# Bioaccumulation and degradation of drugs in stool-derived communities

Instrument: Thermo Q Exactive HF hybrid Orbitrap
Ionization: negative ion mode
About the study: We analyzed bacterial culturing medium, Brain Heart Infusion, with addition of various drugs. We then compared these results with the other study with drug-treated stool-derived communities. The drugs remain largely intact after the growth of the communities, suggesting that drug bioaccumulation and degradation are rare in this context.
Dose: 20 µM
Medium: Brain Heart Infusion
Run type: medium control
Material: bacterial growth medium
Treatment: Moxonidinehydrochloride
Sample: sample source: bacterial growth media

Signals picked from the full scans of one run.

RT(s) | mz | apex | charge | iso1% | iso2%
56 | 277.096 | 4.7e5 | - | - | -
56 | 152.035 | 3.0e5 | - | - | -
56 | 271.040 | 1.8e5 | - | - | -
56 | 426.244 | 1.4e5 | - | - | -
56 | 245.984 | 7.6e5 | - | - | -
56 | 159.029 | 5.0e5 | - | - | -
56 | 197.129 | 4.5e5 | - | - | -
56 | 242.117 | 3.8e5 | - | - | -
56 | 305.023 | 3.4e5 | - | - | -
56 | 517.230 | 2.4e5 | - | - | -
56 | 319.039 | 2.1e5 | - | - | -
56 | 168.030 | 1.6e5 | - | - | -
56 | 138.987 | 1.6e5 | - | - | -
57 | 190.076 | 8.5e5 | - | - | -
57 | 505.229 | 8.4e5 | 1 | 32 | -
57 | 202.072 | 8.3e5 | - | - | -
57 | 316.151 | 7.5e5 | - | - | -
57 | 140.035 | 5.9e5 | - | - | -
57 | 271.096 | 5.8e5 | - | - | -
57 | 60.279 | 5.6e5 | - | - | -
57 | 247.099 | 5.4e5 | - | - | -
57 | 99.925 | 5.3e5 | - | - | -
57 | 114.024 | 4.7e5 | - | - | -
57 | 350.136 | 4.7e5 | - | - | -
57 | 80.964 | 4.5e5 | - | - | -
57 | 386.157 | 3.8e5 | - | - | -
57 | 122.975 | 2.9e5 | - | - | -
57 | 159.007 | 2.9e5 | - | - | -
57 | 184.097 | 2.7e5 | - | - | -
57 | 273.092 | 2.5e5 | - | - | -
57 | 181.017 | 1.9e5 | - | - | -
57 | 173.045 | 1.5e6 | - | - | -
57 | 275.104 | 1.1e6 | - | - | -
57 | 180.066 | 1.0e6 | - | - | -
57 | 362.136 | 7.4e5 | - | - | -
57 | 385.071 | 6.7e5 | - | - | -
57 | 135.026 | 6.6e5 | - | - | -
57 | 60.280 | 5.6e5 | - | - | -
57 | 231.967 | 3.9e5 | - | - | -
57 | 269.114 | 3.9e5 | - | - | -
57 | 79.956 | 3.6e5 | - | - | -
57 | 144.959 | 3.6e5 | - | - | -
57 | 200.092 | 3.6e5 | - | - | -
57 | 161.026 | 3.3e5 | - | - | -
57 | 276.055 | 2.9e5 | - | - | -
57 | 241.973 | 2.5e5 | - | - | -
57 | 169.098 | 2.4e5 | - | - | -
57 | 155.951 | 2.3e5 | - | - | -
57 | 298.177 | 2.3e5 | - | - | -
57 | 169.014 | 2.1e5 | - | - | -
57 | 279.093 | 1.9e5 | - | - | -
57 | 299.016 | 1.8e5 | - | - | -
57 | 208.010 | 1.8e5 | - | - | -
57 | 162.982 | 1.7e5 | - | - | -
57 | 103.003 | 1.6e5 | - | - | -
57 | 570.315 | 1.6e5 | - | - | -
57 | 232.975 | 1.3e6 | - | - | -
57 | 186.045 | 1.2e6 | - | - | -
57 | 181.050 | 1.2e6 | - | - | -
57 | 330.167 | 1.2e6 | 1 | 17 | -
57 | 287.125 | 5.8e5 | - | - | -
57 | 263.104 | 5.2e5 | - | - | -
57 | 229.952 | 4.9e5 | - | - | -
57 | 72.992 | 2.9e5 | - | - | -
57 | 248.078 | 2.9e5 | - | - | -
57 | 201.088 | 2.7e5 | - | - | -
57 | 172.007 | 2.6e5 | - | - | -
57 | 502.232 | 2.5e5 | - | - | -
57 | 177.041 | 2.2e5 | - | - | -
57 | 291.008 | 2.1e5 | - | - | -
57 | 230.067 | 1.8e5 | - | - | -
57 | 337.030 | 1.8e5 | - | - | -
57 | 287.033 | 1.7e5 | - | - | -
57 | 116.920 | 1.6e5 | - | - | -
58 | 87.008 | 1.2e6 | - | - | -
58 | 460.231 | 8.7e5 | - | - | -
58 | 278.981 | 5.1e5 | - | - | -
58 | 323.007 | 4.6e5 | - | - | -
58 | 138.019 | 2.6e5 | - | - | -
58 | 264.037 | 2.1e5 | - | - | -
58 | 175.024 | 1.8e5 | - | - | -
58 | 353.135 | 1.3e6 | - | - | -
58 | 158.045 | 8.6e5 | - | - | -
58 | 363.141 | 5.9e5 | - | - | -
58 | 226.109 | 3.4e5 | - | - | -
58 | 318.137 | 2.5e5 | - | - | -
58 | 119.034 | 2.1e5 | - | - | -
59 | 366.177 | 1.3e6 | - | - | -
59 | 254.080 | 1.2e6 | - | - | -
59 | 281.099 | 1.2e6 | - | - | -
59 | 94.994 | 9.9e5 | - | - | -
59 | 156.030 | 7.3e5 | - | - | -
59 | 157.011 | 5.7e5 | - | - | -
59 | 244.968 | 5.1e5 | - | - | -
59 | 128.071 | 4.4e5 | - | - | -
59 | 256.077 | 4.2e5 | - | - | -
59 | 223.020 | 4.1e5 | - | - | -
59 | 191.061 | 3.8e5 | - | - | -
59 | 88.040 | 3.6e5 | - | - | -
59 | 207.008 | 3.5e5 | - | - | -
59 | 92.995 | 3.4e5 | - | - | -
59 | 259.001 | 3.3e5 | - | - | -
59 | 191.014 | 3.2e5 | - | - | -
59 | 415.220 | 3.1e5 | - | - | -
59 | 146.082 | 3.0e5 | - | - | -
59 | 170.082 | 2.4e5 | - | - | -
59 | 217.012 | 2.3e5 | - | - | -
59 | 129.030 | 2.1e5 | - | - | -
59 | 135.029 | 2.0e5 | - | - | -
59 | 205.071 | 1.5e5 | - | - | -
59 | 316.121 | 1.3e6 | - | - | -
59 | 172.061 | 1.3e6 | - | - | -
59 | 332.096 | 1.2e6 | - | - | -
59 | 308.135 | 7.9e5 | - | - | -
59 | 245.084 | 7.0e5 | - | - | -
59 | 220.065 | 6.9e5 | - | - | -
59 | 160.061 | 6.8e5 | - | - | -
59 | 176.997 | 5.4e5 | - | - | -
59 | 263.125 | 5.3e5 | - | - | -
59 | 408.168 | 4.3e5 | - | - | -
59 | 302.065 | 4.2e5 | - | - | -
59 | 71.013 | 4.2e5 | - | - | -
59 | 121.029 | 4.0e5 | - | - | -
59 | 321.167 | 3.5e5 | - | - | -
59 | 289.012 | 3.4e5 | - | - | -
60 | 309.109 | 9.4e5 | - | - | -
60 | 290.034 | 6.1e5 | - | - | -
60 | 89.260 | 5.9e5 | - | - | -
60 | 88.788 | 5.4e5 | - | - | -
60 | 395.149 | 3.6e5 | - | - | -
60 | 232.028 | 3.2e5 | - | - | -
60 | 203.049 | 1.9e5 | - | - | -
60 | 98.024 | 1.0e6 | - | - | -
60 | 229.033 | 4.9e5 | - | - | -
60 | 315.125 | 3.4e5 | - | - | -
60 | 341.005 | 2.0e5 | - | - | -
60 | 260.970 | 1.0e6 | - | - | -
60 | 206.915 | 3.2e5 | - | - | -
61 | 144.991 | 8.3e5 | - | - | -
61 | 112.963 | 3.8e5 | - | - | -
61 | 258.008 | 3.2e5 | - | - | -
61 | 299.080 | 2.5e5 | - | - | -
61 | 209.006 | 2.3e5 | - | - | -
61 | 358.112 | 1.8e5 | - | - | -
61 | 381.129 | 2.6e5 | - | - | -
62 | 392.204 | 5.9e5 | - | - | -
62 | 152.986 | 4.1e5 | - | - | -
62 | 313.102 | 3.4e5 | - | - | -
62 | 244.119 | 3.2e5 | - | - | -
62 | 182.118 | 3.1e5 | - | - | -
62 | 472.230 | 7.0e5 | - | - | -
62 | 118.045 | 6.1e5 | - | - | -
62 | 131.090 | 5.7e5 | - | - | -
62 | 273.002 | 4.4e5 | - | - | -
62 | 174.096 | 4.2e5 | - | - | -
62 | 345.039 | 4.0e5 | - | - | -
62 | 291.008 | 3.5e5 | - | - | -
62 | 292.123 | 3.2e5 | - | - | -
62 | 130.992 | 2.8e5 | - | - | -
62 | 446.215 | 3.1e5 | - | - | -
62 | 276.055 | 2.8e5 | - | - | -
62 | 350.139 | 2.6e5 | - | - | -
62 | 260.023 | 2.5e5 | - | - | -
62 | 226.108 | 2.4e5 | - | - | -
62 | 205.029 | 1.6e5 | - | - | -
63 | 116.663 | 1.4e6 | 3 | 20 | -
63 | 209.069 | 5.6e5 | - | - | -
63 | 298.177 | 2.1e5 | - | - | -
63 | 354.204 | 1.4e6 | 1 | 23 | -
63 | 156.066 | 5.2e5 | - | - | -
63 | 118.046 | 4.9e5 | - | - | -
63 | 235.046 | 4.8e5 | - | - | -
63 | 112.963 | 3.4e5 | - | - | -
63 | 263.044 | 2.9e5 | - | - | -
63 | 323.014 | 2.3e5 | - | - | -
63 | 165.019 | 2.3e5 | - | - | -
63 | 96.959 | 2.2e5 | - | - | -
63 | 248.902 | 2.2e5 | - | - | -
63 | 179.997 | 2.2e5 | - | - | -
63 | 194.988 | 2.1e5 | - | - | -
64 | 409.246 | 1.4e6 | 1 | 23 | -
64 | 165.022 | 8.8e5 | - | - | -
64 | 347.194 | 8.2e5 | - | - | -
64 | 231.012 | 8.0e5 | - | - | -
64 | 135.970 | 6.8e5 | - | - | -
64 | 390.180 | 6.4e5 | - | - | -
64 | 74.032 | 5.8e5 | - | - | -
64 | 271.963 | 5.6e5 | - | - | -
64 | 241.010 | 5.3e5 | - | - | -
64 | 236.088 | 4.3e5 | - | - | -
64 | 269.034 | 4.0e5 | - | - | -
64 | 502.288 | 4.0e5 | - | - | -
64 | 209.004 | 3.1e5 | - | - | -
64 | 333.018 | 2.7e5 | - | - | -
64 | 277.861 | 2.7e5 | - | - | -
64 | 392.177 | 2.1e5 | - | - | -
64 | 356.048 | 2.1e5 | - | - | -
64 | 226.072 | 1.2e6 | - | - | -
64 | 128.931 | 7.1e5 | - | - | -
64 | 215.103 | 6.2e5 | - | - | -
